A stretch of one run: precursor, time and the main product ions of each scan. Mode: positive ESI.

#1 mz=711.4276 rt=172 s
711.4186: 1.000
625.4059: 0.030
614.3765: 0.033
598.3327: 0.211
501.2835: 0.063
485.9150: 0.033
455.2748: 0.131
244.1292: 0.033
229.1552: 0.060
86.0965: 0.038

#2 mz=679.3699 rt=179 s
679.3785: 0.102
354.1658: 0.186
326.2077: 1.000
326.1709: 0.446
309.1458: 0.262
241.0820: 0.275
229.1550: 0.491
223.0722: 0.072
206.0453: 0.113
86.0967: 0.098

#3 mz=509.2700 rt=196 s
509.2739: 1.000
410.2055: 0.509
348.1552: 0.045
313.1522: 0.223
294.1428: 0.061
249.0847: 0.025
195.0742: 0.029

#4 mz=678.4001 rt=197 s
678.3980: 0.139
563.3333: 0.139
353.1976: 0.766
325.2027: 0.415
280.1812: 0.186
212.1186: 1.000
211.1441: 0.344
185.1078: 0.229
183.1494: 0.308
116.0707: 0.152

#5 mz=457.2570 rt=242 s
457.2571: 1.000
439.2468: 0.016
346.2129: 0.035
345.2055: 0.017
263.1623: 0.057
259.0941: 0.255
249.1465: 0.138
205.0841: 0.042
163.0728: 0.022
121.0628: 0.020

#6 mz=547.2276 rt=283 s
459.2099: 0.029
447.2121: 0.079
407.2197: 1.000
363.1938: 0.092
351.1543: 0.352
329.1739: 0.032
285.1463: 0.113
217.1206: 0.029
119.0082: 0.070
88.9975: 0.812

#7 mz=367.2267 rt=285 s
367.2246: 0.773
349.2167: 0.765
239.1075: 0.678
193.1006: 0.666
155.0855: 0.918
131.0857: 0.620
117.0699: 0.659
105.0699: 1.000
91.0543: 0.697
79.0544: 0.678

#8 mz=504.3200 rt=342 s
487.2973: 0.335
431.2350: 0.570
375.1725: 1.000
319.1094: 0.398
263.0469: 0.233

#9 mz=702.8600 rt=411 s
430.9131: 0.032
362.9268: 0.205
294.9390: 0.074
227.2006: 0.063
226.9518: 1.000
158.9643: 0.492
90.9767: 0.354

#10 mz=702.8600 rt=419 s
430.9140: 0.024
362.9272: 0.207
294.9378: 0.043
227.2002: 0.025
226.9518: 1.000
158.9642: 0.481
90.9767: 0.396

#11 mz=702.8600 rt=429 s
430.9144: 0.048
362.9268: 0.176
294.9395: 0.040
227.2004: 0.044
226.9517: 1.000
158.9642: 0.506
90.9767: 0.329

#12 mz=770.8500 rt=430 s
541.9322: 0.022
442.3965: 0.020
430.9155: 0.124
362.9268: 0.238
294.9400: 0.072
226.9518: 1.000
158.9641: 0.434
90.9768: 0.326

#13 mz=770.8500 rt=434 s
714.7468: 0.021
430.9147: 0.103
362.9253: 0.186
294.9385: 0.034
226.9517: 1.000
158.9642: 0.473
90.9767: 0.376

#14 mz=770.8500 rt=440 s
430.9131: 0.137
362.9274: 0.286
294.9388: 0.035
270.2670: 0.021
226.9517: 1.000
158.9643: 0.483
90.9767: 0.356

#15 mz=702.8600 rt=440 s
430.9148: 0.044
362.9261: 0.182
294.9385: 0.048
227.2004: 0.041
226.9518: 1.000
158.9642: 0.594
90.9767: 0.461

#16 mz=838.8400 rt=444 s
697.4264: 0.022
430.9128: 0.214
362.9258: 0.266
320.9591: 0.022
294.9411: 0.028
226.9519: 1.000
158.9641: 0.393
90.9768: 0.308

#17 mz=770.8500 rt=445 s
430.9136: 0.096
362.9271: 0.213
294.9384: 0.029
226.9518: 1.000
158.9643: 0.511
90.9767: 0.431

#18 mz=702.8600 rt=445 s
430.9156: 0.042
362.9263: 0.195
294.9386: 0.043
226.9518: 1.000
158.9642: 0.490
90.9767: 0.343

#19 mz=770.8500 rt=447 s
430.9149: 0.094
362.9272: 0.193
294.9397: 0.036
226.9518: 1.000
158.9642: 0.479
90.9768: 0.367

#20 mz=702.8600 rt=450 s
430.9144: 0.061
362.9267: 0.247
294.9380: 0.060
227.2012: 0.021
226.9518: 1.000
158.9642: 0.508
90.9767: 0.344

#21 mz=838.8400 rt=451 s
750.5479: 0.023
492.7388: 0.023
430.9143: 0.191
362.9261: 0.235
294.9380: 0.034
226.9519: 1.000
158.9642: 0.512
90.9768: 0.310

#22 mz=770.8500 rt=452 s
430.9132: 0.084
362.9254: 0.203
294.9391: 0.033
226.9518: 1.000
158.9642: 0.486
90.9766: 0.279

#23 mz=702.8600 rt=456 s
430.9132: 0.049
362.9267: 0.218
294.9375: 0.060
226.9518: 1.000
158.9642: 0.461
90.9767: 0.343

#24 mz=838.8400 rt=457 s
811.8361: 0.021
430.9145: 0.229
362.9280: 0.187
294.9380: 0.029
226.9517: 1.000
158.9644: 0.438
90.9768: 0.301

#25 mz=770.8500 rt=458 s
669.0941: 0.021
663.1738: 0.022
430.9145: 0.111
362.9270: 0.209
303.8314: 0.022
294.9389: 0.028
277.7674: 0.022
226.9519: 1.000
158.9643: 0.564
90.9767: 0.457

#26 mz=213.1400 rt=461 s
213.1419: 1.000
197.1104: 0.090
195.1311: 0.189
179.1000: 0.059
147.0218: 0.016
145.0428: 0.271
131.0273: 0.044
129.0480: 0.181
95.0160: 0.012
88.0759: 0.017

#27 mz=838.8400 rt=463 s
498.9037: 0.023
430.9137: 0.193
362.9265: 0.255
294.9385: 0.052
226.9517: 1.000
158.9642: 0.466
90.9767: 0.315

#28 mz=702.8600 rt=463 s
430.9137: 0.062
362.9265: 0.219
294.9387: 0.061
226.9517: 1.000
158.9642: 0.489
90.9767: 0.372

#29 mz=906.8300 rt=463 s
430.9130: 0.175
362.9266: 0.300
294.9397: 0.031
226.9517: 1.000
158.9642: 0.390
90.9767: 0.300

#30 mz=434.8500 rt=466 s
288.9222: 0.348
232.9270: 0.027
220.9348: 0.721
90.9767: 1.000

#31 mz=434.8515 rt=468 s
288.9214: 0.352
220.9345: 0.845
97.0865: 0.028
90.9767: 1.000
90.1240: 0.035
80.9177: 0.026

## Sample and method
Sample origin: Bacillus
Acquired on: Q Exactive
Medium: M solid medium
Strain: 6639
Setting: 37 C incubation
Project: Bacillus 6639
MassIVE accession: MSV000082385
